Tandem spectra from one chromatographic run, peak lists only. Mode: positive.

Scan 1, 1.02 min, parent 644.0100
331.954 = 7%, 349.001 = 9%, 351.975 = 12%, 371.997 = 8%, 455.982 = 8%, 477.991 = 9%, 581.885 = 9%, 602.027 = 51%, 603.032 = 15%, 644.012 = 100%

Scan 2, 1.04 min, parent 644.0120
289.986 = 13%, 290.938 = 14%, 333.988 = 12%, 518.027 = 12%, 562.027 = 14%, 583.009 = 16%, 602.024 = 48%, 604.032 = 12%, 638.983 = 13%, 644.017 = 100%

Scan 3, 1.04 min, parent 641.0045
308.927 = 17%, 442.882 = 9%, 493.292 = 12%, 582.012 = 31%, 601.971 = 30%, 602.025 = 100%, 603.034 = 23%, 622.051 = 17%, 631.469 = 16%, 637.963 = 12%

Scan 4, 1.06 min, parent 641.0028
184.973 = 17%, 474.001 = 8%, 540.017 = 13%, 541.132 = 8%, 582.016 = 11%, 602.020 = 100%, 603.029 = 13%, 604.031 = 8%, 605.037 = 10%, 630.992 = 13%

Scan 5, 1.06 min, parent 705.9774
581.998 = 28%, 582.063 = 25%, 602.025 = 76%, 621.003 = 17%, 622.928 = 15%, 644.014 = 100%, 645.011 = 33%, 659.976 = 16%, 670.786 = 17%, 705.979 = 86%

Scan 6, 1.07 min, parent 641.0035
292.925 = 20%, 331.953 = 24%, 334.988 = 22%, 391.797 = 19%, 467.104 = 17%, 540.005 = 19%, 541.029 = 20%, 582.010 = 27%, 602.018 = 100%, 641.008 = 36%

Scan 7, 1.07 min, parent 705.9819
393.974 = 19%, 424.855 = 14%, 595.976 = 11%, 602.026 = 51%, 622.040 = 19%, 644.010 = 100%, 645.051 = 15%, 657.970 = 11%, 685.983 = 14%, 705.985 = 77%

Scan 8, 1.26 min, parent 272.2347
100.113 = 100%, 101.115 = 12%, 194.084 = 8%, 209.116 = 5%, 209.164 = 73%, 210.171 = 9%, 227.176 = 78%, 228.176 = 26%

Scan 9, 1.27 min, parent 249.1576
135.079 = 9%, 144.087 = 14%, 190.133 = 8%, 249.154 = 100%

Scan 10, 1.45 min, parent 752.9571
132.897 = 16%, 370.007 = 13%, 602.033 = 33%, 622.024 = 13%, 659.982 = 20%, 695.881 = 16%, 695.957 = 20%, 698.951 = 14%, 705.987 = 100%, 730.955 = 13%

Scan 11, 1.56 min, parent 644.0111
247.903 = 10%, 252.972 = 10%, 339.003 = 9%, 437.975 = 10%, 537.158 = 13%, 561.937 = 9%, 582.004 = 18%, 602.020 = 30%, 639.961 = 22%, 644.008 = 100%

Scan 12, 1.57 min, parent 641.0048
200.938 = 9%, 254.925 = 10%, 346.882 = 9%, 449.921 = 10%, 499.997 = 17%, 560.023 = 10%, 580.859 = 10%, 601.938 = 9%, 602.026 = 100%, 602.204 = 12%

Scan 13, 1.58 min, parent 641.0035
312.805 = 11%, 325.941 = 12%, 394.027 = 13%, 433.988 = 13%, 517.997 = 14%, 540.012 = 11%, 562.024 = 12%, 582.011 = 10%, 602.020 = 100%, 603.034 = 24%

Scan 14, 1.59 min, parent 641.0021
390.940 = 10%, 519.209 = 6%, 540.007 = 20%, 542.004 = 7%, 566.780 = 9%, 577.068 = 6%, 581.942 = 10%, 602.017 = 100%, 603.037 = 22%, 640.999 = 19%

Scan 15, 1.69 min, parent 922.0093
197.066 = 83%, 302.177 = 62%, 434.961 = 62%, 445.993 = 64%, 449.122 = 48%, 514.742 = 47%, 524.884 = 100%, 560.731 = 77%, 592.849 = 62%, 622.024 = 64%

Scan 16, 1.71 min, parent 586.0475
228.913 = 12%, 272.846 = 12%, 368.835 = 14%, 371.905 = 12%, 393.987 = 14%, 414.011 = 11%, 418.766 = 13%, 457.001 = 13%, 558.020 = 100%, 586.056 = 11%

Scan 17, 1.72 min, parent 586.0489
185.947 = 12%, 311.996 = 15%, 377.820 = 11%, 393.967 = 15%, 413.979 = 20%, 414.967 = 11%, 425.109 = 11%, 475.911 = 13%, 558.015 = 100%, 586.043 = 21%

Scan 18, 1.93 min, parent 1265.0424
524.617 = 14%, 550.831 = 14%, 600.764 = 19%, 643.961 = 13%, 644.011 = 100%, 645.020 = 74%, 646.024 = 24%, 858.344 = 12%, 1157.606 = 12%, 1208.403 = 11%

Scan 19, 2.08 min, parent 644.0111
254.929 = 9%, 298.993 = 13%, 456.001 = 9%, 540.008 = 14%, 542.014 = 27%, 583.027 = 10%, 602.024 = 100%, 603.049 = 13%, 622.036 = 11%, 644.014 = 75%

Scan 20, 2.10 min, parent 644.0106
190.975 = 11%, 264.904 = 9%, 352.026 = 10%, 545.924 = 8%, 582.014 = 17%, 582.086 = 9%, 599.958 = 9%, 602.023 = 52%, 603.024 = 22%, 644.012 = 100%

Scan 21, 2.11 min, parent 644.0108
249.898 = 14%, 393.971 = 19%, 413.994 = 13%, 426.859 = 15%, 455.995 = 16%, 582.019 = 23%, 602.028 = 34%, 637.996 = 17%, 639.958 = 35%, 644.010 = 100%

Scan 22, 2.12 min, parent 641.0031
285.948 = 8%, 477.986 = 7%, 507.259 = 7%, 512.077 = 7%, 539.819 = 11%, 575.968 = 8%, 577.498 = 10%, 582.005 = 11%, 602.023 = 100%, 603.040 = 7%

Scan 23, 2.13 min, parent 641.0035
455.034 = 11%, 501.701 = 13%, 517.988 = 10%, 535.941 = 13%, 582.025 = 8%, 602.026 = 100%, 602.256 = 9%, 603.022 = 46%, 622.038 = 8%, 637.980 = 13%

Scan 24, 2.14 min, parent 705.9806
141.022 = 21%, 415.967 = 17%, 418.195 = 17%, 517.961 = 21%, 602.028 = 91%, 603.037 = 18%, 622.036 = 23%, 644.012 = 74%, 660.987 = 20%, 705.983 = 100%

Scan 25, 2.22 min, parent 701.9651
323.074 = 9%, 413.971 = 8%, 472.757 = 9%, 476.944 = 8%, 522.013 = 11%, 556.071 = 8%, 601.943 = 8%, 602.030 = 10%, 644.016 = 100%, 685.980 = 9%

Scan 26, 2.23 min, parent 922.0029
251.093 = 12%, 301.133 = 10%, 334.821 = 15%, 389.936 = 10%, 536.255 = 12%, 621.329 = 10%, 644.018 = 18%, 695.952 = 11%, 855.663 = 12%, 922.007 = 100%

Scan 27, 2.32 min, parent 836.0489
215.030 = 100%, 216.030 = 14%, 217.023 = 12%

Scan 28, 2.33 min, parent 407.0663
127.001 = 8%, 162.069 = 7%, 192.949 = 9%, 215.029 = 100%, 216.042 = 10%, 217.030 = 19%, 223.097 = 5%, 239.951 = 5%, 341.231 = 8%

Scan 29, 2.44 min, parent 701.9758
363.991 = 13%, 396.661 = 19%, 555.961 = 12%, 587.394 = 15%, 588.790 = 13%, 598.860 = 16%, 599.994 = 11%, 601.969 = 12%, 622.036 = 13%, 644.008 = 100%

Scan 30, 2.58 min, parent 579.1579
279.084 = 8%, 301.072 = 100%, 302.080 = 20%, 303.978 = 8%, 307.062 = 9%, 314.661 = 17%, 380.781 = 9%, 416.976 = 8%, 432.964 = 10%, 435.953 = 8%

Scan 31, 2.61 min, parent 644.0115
168.005 = 16%, 209.217 = 17%, 249.960 = 21%, 455.990 = 22%, 457.989 = 18%, 540.007 = 22%, 582.009 = 20%, 599.957 = 25%, 602.020 = 100%, 644.009 = 74%

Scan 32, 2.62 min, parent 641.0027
300.967 = 6%, 320.998 = 9%, 379.877 = 6%, 486.174 = 5%, 582.025 = 15%, 602.022 = 100%, 603.026 = 14%, 603.306 = 7%, 609.861 = 6%, 641.004 = 11%

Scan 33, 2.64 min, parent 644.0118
144.067 = 23%, 333.960 = 17%, 369.801 = 21%, 518.005 = 21%, 539.996 = 25%, 562.010 = 22%, 602.028 = 100%, 603.023 = 24%, 637.994 = 26%, 644.007 = 89%

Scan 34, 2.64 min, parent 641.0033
309.005 = 13%, 330.185 = 11%, 456.836 = 10%, 540.004 = 13%, 581.990 = 8%, 582.026 = 15%, 601.959 = 9%, 602.022 = 100%, 603.032 = 32%, 641.005 = 22%

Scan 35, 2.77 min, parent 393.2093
100.965 = 11%, 142.986 = 9%, 149.021 = 3%, 222.936 = 4%, 280.093 = 8%, 285.952 = 7%, 289.294 = 3%, 307.064 = 5%, 393.211 = 100%

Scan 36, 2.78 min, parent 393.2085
111.038 = 14%, 149.021 = 19%, 188.059 = 17%, 196.900 = 13%, 240.956 = 13%, 249.087 = 17%, 260.052 = 14%, 269.991 = 12%, 328.165 = 16%, 393.211 = 100%

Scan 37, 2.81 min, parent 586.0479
190.908 = 14%, 191.956 = 16%, 209.977 = 15%, 270.081 = 16%, 331.956 = 40%, 392.037 = 19%, 504.849 = 15%, 510.888 = 16%, 558.012 = 100%, 583.198 = 22%

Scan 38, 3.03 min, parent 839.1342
170.863 = 9%, 218.118 = 100%, 219.129 = 10%, 282.065 = 8%, 351.014 = 6%, 446.901 = 6%, 602.036 = 11%, 644.014 = 11%, 660.916 = 6%, 768.986 = 7%

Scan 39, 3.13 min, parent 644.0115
254.961 = 9%, 518.003 = 10%, 520.000 = 12%, 542.007 = 9%, 582.018 = 11%, 602.026 = 100%, 603.027 = 25%, 637.969 = 10%, 640.995 = 11%, 644.012 = 52%

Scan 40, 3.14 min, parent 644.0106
184.967 = 11%, 288.297 = 10%, 321.978 = 10%, 497.988 = 12%, 584.988 = 13%, 595.954 = 10%, 602.029 = 100%, 639.810 = 12%, 639.982 = 25%, 644.012 = 77%

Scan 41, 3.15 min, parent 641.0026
140.067 = 10%, 388.108 = 7%, 518.016 = 12%, 556.161 = 7%, 585.291 = 7%, 602.027 = 100%, 603.031 = 8%, 622.039 = 6%, 630.994 = 8%, 641.009 = 15%

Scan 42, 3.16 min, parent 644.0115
371.844 = 12%, 397.023 = 11%, 560.980 = 12%, 599.909 = 10%, 602.024 = 65%, 603.043 = 11%, 619.998 = 10%, 639.963 = 13%, 641.000 = 19%, 644.013 = 100%

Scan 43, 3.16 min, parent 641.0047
181.082 = 8%, 213.007 = 6%, 305.147 = 7%, 330.996 = 7%, 373.940 = 7%, 451.827 = 6%, 455.979 = 8%, 517.992 = 12%, 602.024 = 100%, 603.021 = 14%

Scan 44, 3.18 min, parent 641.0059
447.981 = 6%, 518.014 = 6%, 520.087 = 6%, 539.995 = 6%, 561.870 = 5%, 561.993 = 7%, 582.025 = 10%, 601.960 = 6%, 602.025 = 100%, 603.036 = 25%

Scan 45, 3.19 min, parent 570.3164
217.021 = 24%, 227.131 = 12%, 266.957 = 18%, 312.914 = 13%, 337.106 = 14%, 344.737 = 16%, 348.934 = 20%, 359.861 = 16%, 436.826 = 17%, 570.317 = 100%

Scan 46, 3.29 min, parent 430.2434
99.046 = 5%, 115.039 = 8%, 123.118 = 14%, 159.066 = 40%, 176.087 = 5%, 216.124 = 100%, 217.128 = 13%, 430.245 = 16%

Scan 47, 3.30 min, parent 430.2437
99.046 = 14%, 115.038 = 13%, 123.118 = 12%, 159.063 = 60%, 159.122 = 5%, 176.096 = 5%, 216.122 = 100%, 217.125 = 22%, 430.242 = 7%

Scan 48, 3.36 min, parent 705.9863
261.140 = 20%, 296.163 = 17%, 313.207 = 19%, 337.117 = 17%, 395.008 = 18%, 602.035 = 33%, 622.024 = 60%, 644.023 = 100%, 657.980 = 24%, 705.987 = 54%

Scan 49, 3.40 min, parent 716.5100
239.047 = 21%, 254.032 = 18%, 266.978 = 29%, 298.205 = 27%, 452.923 = 20%, 602.020 = 100%, 641.002 = 36%, 679.997 = 50%, 698.014 = 35%, 713.953 = 19%

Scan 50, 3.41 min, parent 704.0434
399.281 = 15%, 546.564 = 16%, 593.793 = 14%, 602.016 = 30%, 622.032 = 20%, 644.004 = 100%, 645.006 = 36%, 678.943 = 14%, 701.386 = 33%, 702.413 = 20%

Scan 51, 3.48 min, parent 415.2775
119.086 = 79%, 153.005 = 80%, 233.071 = 72%, 269.071 = 66%, 296.206 = 53%, 312.950 = 52%, 313.201 = 72%, 331.218 = 58%, 381.695 = 100%, 406.699 = 71%

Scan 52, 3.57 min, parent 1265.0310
226.939 = 16%, 606.966 = 12%, 621.080 = 11%, 637.006 = 10%, 644.015 = 100%, 645.026 = 14%, 875.268 = 12%, 957.611 = 10%, 961.157 = 10%, 1065.676 = 10%

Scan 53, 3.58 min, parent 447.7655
102.068 = 65%, 113.057 = 37%, 125.989 = 41%, 131.069 = 100%, 133.082 = 91%, 177.118 = 43%, 211.065 = 40%, 221.139 = 55%, 261.131 = 40%, 309.194 = 35%

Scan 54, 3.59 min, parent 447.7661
131.056 = 64%, 133.087 = 100%, 166.128 = 40%, 169.132 = 39%, 177.119 = 47%, 236.091 = 45%, 240.109 = 64%, 254.950 = 49%, 276.112 = 35%, 287.150 = 34%

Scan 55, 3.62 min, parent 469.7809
133.084 = 100%, 145.020 = 32%, 177.111 = 45%, 221.145 = 40%, 227.019 = 30%, 243.120 = 31%, 272.087 = 28%, 299.109 = 28%, 423.190 = 31%, 437.232 = 26%

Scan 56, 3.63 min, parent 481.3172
136.931 = 76%, 186.833 = 100%, 206.959 = 69%, 217.085 = 75%, 254.017 = 78%, 284.917 = 72%, 285.178 = 64%, 320.219 = 63%, 341.208 = 75%, 406.096 = 78%

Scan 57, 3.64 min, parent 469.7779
120.082 = 90%, 133.094 = 72%, 166.092 = 69%, 177.114 = 100%, 238.149 = 59%, 253.898 = 68%, 332.180 = 61%, 403.180 = 61%, 406.272 = 70%, 424.209 = 67%

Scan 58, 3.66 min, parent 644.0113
260.039 = 18%, 354.821 = 17%, 391.668 = 17%, 393.971 = 21%, 408.371 = 20%, 418.896 = 17%, 582.016 = 19%, 602.010 = 42%, 603.023 = 40%, 644.011 = 100%

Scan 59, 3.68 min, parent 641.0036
298.988 = 9%, 324.938 = 11%, 377.268 = 9%, 474.832 = 9%, 482.221 = 9%, 521.009 = 9%, 602.024 = 100%, 603.014 = 17%, 603.042 = 14%, 641.003 = 29%

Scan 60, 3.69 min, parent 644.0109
333.076 = 13%, 351.964 = 13%, 367.924 = 17%, 372.794 = 13%, 375.967 = 18%, 542.001 = 19%, 602.024 = 83%, 603.009 = 18%, 619.942 = 15%, 644.017 = 100%

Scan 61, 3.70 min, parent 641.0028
290.981 = 10%, 393.962 = 9%, 459.970 = 8%, 517.996 = 10%, 572.974 = 11%, 582.019 = 21%, 591.876 = 12%, 602.025 = 100%, 603.025 = 11%, 641.012 = 23%

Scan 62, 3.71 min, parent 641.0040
226.144 = 7%, 265.161 = 5%, 331.003 = 9%, 469.035 = 5%, 518.011 = 15%, 582.009 = 6%, 602.028 = 100%, 603.035 = 12%, 624.011 = 10%, 639.250 = 5%

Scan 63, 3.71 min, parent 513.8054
124.081 = 38%, 133.086 = 100%, 175.100 = 62%, 177.113 = 55%, 230.152 = 26%, 240.107 = 28%, 283.171 = 24%, 289.140 = 32%, 348.796 = 26%, 479.209 = 28%

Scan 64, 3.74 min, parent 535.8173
133.084 = 100%, 144.073 = 24%, 166.088 = 20%, 177.111 = 41%, 188.105 = 38%, 262.118 = 32%, 283.175 = 33%, 359.186 = 20%, 462.986 = 24%, 529.345 = 24%

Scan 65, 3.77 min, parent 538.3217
133.085 = 100%, 155.100 = 25%, 177.114 = 15%, 217.079 = 23%, 221.145 = 25%, 252.875 = 14%, 265.898 = 14%, 331.169 = 14%, 491.197 = 15%, 535.777 = 25%

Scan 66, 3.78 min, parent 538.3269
102.070 = 21%, 124.086 = 31%, 133.090 = 100%, 135.093 = 20%, 142.091 = 22%, 155.099 = 16%, 177.111 = 65%, 206.891 = 15%, 229.043 = 16%, 476.991 = 18%

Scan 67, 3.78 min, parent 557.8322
117.101 = 19%, 133.087 = 100%, 134.093 = 22%, 146.089 = 19%, 177.113 = 49%, 203.130 = 20%, 240.911 = 21%, 312.985 = 18%, 454.919 = 17%, 458.825 = 19%

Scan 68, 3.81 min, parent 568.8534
117.090 = 13%, 133.086 = 100%, 134.086 = 15%, 174.055 = 16%, 177.109 = 49%, 257.043 = 15%, 305.122 = 16%, 339.015 = 13%, 368.018 = 15%, 547.285 = 13%

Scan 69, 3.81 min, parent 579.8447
133.085 = 100%, 144.075 = 47%, 155.103 = 15%, 168.110 = 19%, 177.117 = 36%, 178.116 = 23%, 199.096 = 16%, 415.254 = 16%, 440.935 = 16%, 523.279 = 19%

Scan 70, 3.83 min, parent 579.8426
133.080 = 19%, 133.126 = 19%, 151.099 = 16%, 175.103 = 17%, 177.112 = 100%, 203.122 = 18%, 221.145 = 48%, 287.150 = 18%, 327.202 = 17%, 425.934 = 22%

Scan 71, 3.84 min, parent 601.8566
122.062 = 31%, 133.087 = 100%, 155.102 = 41%, 157.086 = 26%, 166.092 = 30%, 177.108 = 37%, 221.140 = 43%, 265.168 = 31%, 283.174 = 39%, 469.272 = 29%

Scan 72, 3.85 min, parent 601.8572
102.067 = 23%, 133.083 = 35%, 155.102 = 42%, 156.099 = 17%, 159.100 = 17%, 177.110 = 100%, 188.100 = 26%, 429.429 = 17%, 530.598 = 16%, 540.014 = 17%

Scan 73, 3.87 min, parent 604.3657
102.069 = 43%, 113.058 = 19%, 133.087 = 92%, 134.087 = 29%, 142.094 = 26%, 165.050 = 17%, 175.093 = 34%, 177.110 = 100%, 283.176 = 18%, 446.777 = 17%

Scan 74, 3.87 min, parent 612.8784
124.066 = 12%, 133.085 = 43%, 155.100 = 13%, 177.114 = 100%, 199.127 = 10%, 265.159 = 12%, 333.223 = 10%, 527.006 = 12%, 529.140 = 10%, 592.368 = 10%

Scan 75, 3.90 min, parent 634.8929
133.086 = 100%, 134.088 = 32%, 176.101 = 17%, 177.113 = 62%, 188.112 = 18%, 221.136 = 48%, 313.220 = 18%, 371.245 = 19%, 425.019 = 16%, 479.146 = 16%

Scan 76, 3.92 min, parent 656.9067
102.069 = 15%, 133.086 = 91%, 134.091 = 12%, 177.112 = 100%, 199.127 = 16%, 245.016 = 12%, 272.920 = 11%, 445.316 = 13%, 459.285 = 13%, 463.201 = 12%

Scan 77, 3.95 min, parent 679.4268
133.087 = 100%, 134.089 = 18%, 162.929 = 13%, 177.114 = 35%, 221.138 = 15%, 300.204 = 13%, 354.221 = 13%, 552.462 = 15%, 560.070 = 14%, 613.344 = 14%

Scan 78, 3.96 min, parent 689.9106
133.086 = 100%, 176.983 = 21%, 177.113 = 27%, 222.158 = 20%, 482.274 = 21%, 540.000 = 32%, 602.024 = 23%, 622.026 = 24%, 638.983 = 22%, 649.959 = 21%

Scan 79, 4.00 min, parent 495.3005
134.093 = 46%, 144.075 = 44%, 157.012 = 46%, 177.113 = 100%, 183.137 = 45%, 229.156 = 41%, 262.121 = 44%, 284.139 = 54%, 309.194 = 45%, 317.908 = 41%

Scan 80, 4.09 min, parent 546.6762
102.070 = 58%, 124.086 = 24%, 133.087 = 100%, 217.118 = 16%, 221.138 = 17%, 238.168 = 18%, 239.105 = 16%, 243.117 = 32%, 263.142 = 20%, 271.153 = 14%

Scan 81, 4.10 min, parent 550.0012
102.064 = 28%, 115.077 = 16%, 132.075 = 16%, 133.087 = 100%, 155.099 = 15%, 161.047 = 17%, 221.142 = 19%, 283.176 = 18%, 494.010 = 16%, 548.047 = 16%

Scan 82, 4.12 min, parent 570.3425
124.086 = 16%, 133.087 = 100%, 177.112 = 21%, 221.140 = 18%, 283.172 = 11%, 320.189 = 11%, 353.218 = 15%, 481.264 = 12%, 523.274 = 14%, 526.158 = 11%

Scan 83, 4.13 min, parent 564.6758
102.073 = 12%, 124.082 = 11%, 133.086 = 100%, 133.112 = 7%, 134.091 = 19%, 144.077 = 10%, 177.117 = 9%, 311.263 = 8%, 324.817 = 10%, 346.980 = 7%

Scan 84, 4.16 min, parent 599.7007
133.087 = 100%, 144.079 = 29%, 146.094 = 23%, 177.111 = 36%, 188.101 = 26%, 216.846 = 19%, 219.126 = 27%, 232.133 = 26%, 331.156 = 19%, 399.261 = 19%

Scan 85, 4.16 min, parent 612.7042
100.948 = 14%, 124.078 = 17%, 130.063 = 20%, 133.088 = 100%, 166.090 = 26%, 177.113 = 67%, 178.116 = 15%, 199.120 = 14%, 221.141 = 18%, 572.699 = 15%

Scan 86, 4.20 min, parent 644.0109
133.091 = 29%, 134.088 = 23%, 221.140 = 25%, 460.124 = 27%, 518.009 = 47%, 562.014 = 38%, 582.020 = 31%, 602.031 = 100%, 603.029 = 45%, 644.008 = 90%

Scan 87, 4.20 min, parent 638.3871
102.067 = 28%, 124.084 = 28%, 133.087 = 95%, 155.099 = 24%, 177.111 = 81%, 221.140 = 33%, 403.442 = 25%, 522.142 = 23%, 602.027 = 100%, 603.023 = 33%

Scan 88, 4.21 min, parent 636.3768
131.057 = 17%, 133.087 = 72%, 142.090 = 14%, 146.098 = 16%, 168.109 = 15%, 175.091 = 15%, 177.112 = 100%, 212.131 = 14%, 345.227 = 15%, 578.739 = 16%

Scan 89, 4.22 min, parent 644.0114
102.064 = 23%, 133.085 = 32%, 218.093 = 24%, 300.996 = 22%, 411.015 = 24%, 431.853 = 20%, 455.974 = 24%, 552.952 = 23%, 582.005 = 22%, 602.027 = 100%

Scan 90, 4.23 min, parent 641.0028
111.074 = 13%, 133.090 = 52%, 140.071 = 14%, 302.099 = 14%, 430.169 = 13%, 485.221 = 12%, 537.776 = 12%, 582.015 = 13%, 602.022 = 100%, 603.025 = 39%

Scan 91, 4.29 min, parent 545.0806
102.070 = 18%, 115.075 = 15%, 133.086 = 100%, 134.093 = 8%, 135.105 = 9%, 166.090 = 19%, 177.116 = 19%, 221.128 = 9%, 532.538 = 8%, 543.295 = 14%

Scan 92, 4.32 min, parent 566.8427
102.068 = 13%, 113.059 = 14%, 117.093 = 15%, 133.086 = 100%, 169.016 = 12%, 175.101 = 15%, 177.114 = 59%, 499.278 = 15%, 546.908 = 13%, 553.053 = 12%

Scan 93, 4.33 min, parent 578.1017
111.073 = 22%, 131.071 = 20%, 133.085 = 100%, 134.085 = 14%, 155.100 = 42%, 168.113 = 17%, 177.113 = 31%, 178.116 = 16%, 221.145 = 17%, 481.266 = 15%

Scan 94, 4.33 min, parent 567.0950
133.086 = 49%, 135.091 = 18%, 177.112 = 100%, 188.098 = 22%, 210.114 = 25%, 273.109 = 18%, 334.960 = 17%, 392.775 = 17%, 481.256 = 19%, 556.263 = 16%

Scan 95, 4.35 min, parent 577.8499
102.069 = 40%, 133.086 = 100%, 175.102 = 24%, 177.111 = 81%, 195.131 = 19%, 199.128 = 22%, 221.143 = 25%, 331.158 = 20%, 437.227 = 25%, 496.666 = 18%

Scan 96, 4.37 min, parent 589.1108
124.083 = 32%, 125.000 = 19%, 133.087 = 100%, 134.096 = 18%, 146.094 = 48%, 159.101 = 24%, 177.112 = 20%, 221.139 = 42%, 331.957 = 19%, 558.009 = 40%

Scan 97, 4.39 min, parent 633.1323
102.067 = 38%, 124.081 = 21%, 131.072 = 21%, 133.087 = 100%, 166.090 = 40%, 177.112 = 75%, 178.116 = 26%, 188.102 = 21%, 221.138 = 41%, 254.142 = 20%

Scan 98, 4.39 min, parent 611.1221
102.068 = 21%, 124.075 = 22%, 133.084 = 100%, 134.089 = 36%, 144.080 = 18%, 144.102 = 28%, 152.059 = 21%, 177.112 = 71%, 228.860 = 18%, 393.197 = 19%

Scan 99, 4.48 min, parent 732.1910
102.069 = 20%, 117.090 = 12%, 124.082 = 18%, 133.086 = 100%, 146.094 = 15%, 166.091 = 15%, 168.110 = 11%, 177.113 = 56%, 178.120 = 8%, 221.139 = 20%

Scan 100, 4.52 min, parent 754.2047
102.069 = 16%, 124.076 = 13%, 131.068 = 11%, 133.085 = 100%, 146.094 = 12%, 166.091 = 13%, 177.111 = 43%, 221.137 = 13%, 309.187 = 13%, 643.998 = 9%

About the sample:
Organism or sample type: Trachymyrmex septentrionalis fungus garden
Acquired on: maXis
Study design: Fungus gardens of the ant Trachymyrmex septentrionalis were extracted and profiled by LC-MS/MS for metabolomics. Samples are numbered fungus garden extracts with no explicit treatment groups, alongside methanol blanks and standard mixes.
Method: C18 UHPLC, maXis Q-TOF ESI
Extract: DCM:MeOH 2:1
Material: fungus garden
Project: 20180213 NSF FGA metadata MassIVE
